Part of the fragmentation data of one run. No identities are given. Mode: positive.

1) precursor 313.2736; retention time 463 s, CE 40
299.0613 100
283.0301 25
300.0620 22
266.9990 21
281.0507 11
73.0474 9
297.0454 5
313.2710 5
265.0192 5
284.0302 5
91.0578 4
267.9991 4
299.2575 3
71.0861 3

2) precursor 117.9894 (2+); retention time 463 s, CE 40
84.9602 100
85.9636 91
86.9562 22
221.6263 17
104.9638 16
56.9656 16
102.9705 15
221.6049 13
220.1913 11
212.9863 9
50.0538 8
157.5594 8
86.9644 8
50.8315 8

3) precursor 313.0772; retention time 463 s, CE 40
299.0616 100
283.0303 26
266.9993 20
300.0625 15
281.0511 11
73.0475 8
297.0452 7
91.0581 5
216.0703 4
265.0197 3
299.2581 3
284.0311 3
57.0705 3
268.0003 2

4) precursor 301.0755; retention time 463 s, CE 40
301.0754 100
245.0796 16
60.0450 15

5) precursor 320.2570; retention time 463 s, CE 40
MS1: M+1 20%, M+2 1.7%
215.0633 100
215.0368 35
300.9773 25
300.9424 18
69.0701 13
265.7890 12
180.0745 11
202.1238 11
122.9916 10
132.0227 10

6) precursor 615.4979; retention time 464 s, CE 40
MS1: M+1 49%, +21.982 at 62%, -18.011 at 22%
615.4920 100
300.9799 7
300.9464 5
305.9808 4
363.3173 4
56.0875 3

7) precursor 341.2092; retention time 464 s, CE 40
341.2086 100
327.1845 53
309.1737 17
213.9864 15
90.9772 10
214.0126 9
300.9605 6
328.1891 5
80.9483 5
56.9655 5
323.1985 4
57.0707 4
272.9451 3
312.2911 3

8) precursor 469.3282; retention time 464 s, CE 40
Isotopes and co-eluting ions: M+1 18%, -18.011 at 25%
469.3287 100
300.9648 7
401.1612 6
62.9827 6
128.9540 5
135.0027 5
332.9485 5
322.3132 4
64.9783 3
437.3393 3
94.0749 3
53.0154 3

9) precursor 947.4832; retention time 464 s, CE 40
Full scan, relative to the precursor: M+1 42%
286.9895 100
879.4936 78
300.9500 48
93.9973 18
710.7651 16
466.8190 13

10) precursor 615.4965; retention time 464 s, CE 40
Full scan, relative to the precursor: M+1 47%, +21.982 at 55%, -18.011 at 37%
615.4929 100
300.9692 7
290.9360 4
53.9836 4

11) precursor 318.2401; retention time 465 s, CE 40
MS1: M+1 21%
318.2404 100
300.9569 1

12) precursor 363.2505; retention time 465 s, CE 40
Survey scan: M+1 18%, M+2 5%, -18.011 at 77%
363.2497 100
90.9770 22
158.9639 10
226.9510 8
336.2192 7
216.1719 3
165.0525 3
318.2068 2
84.9601 2
300.9624 1
331.1554 1
56.9655 1
345.2401 1
334.2014 1

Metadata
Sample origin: Triticum aestivum
Mass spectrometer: Thermo Q Exactive HF-X Orbitrap
Method: positive polarity, C18
Extract: 80% methanol
Strain: Zhoumai 22
Material: grain
Sample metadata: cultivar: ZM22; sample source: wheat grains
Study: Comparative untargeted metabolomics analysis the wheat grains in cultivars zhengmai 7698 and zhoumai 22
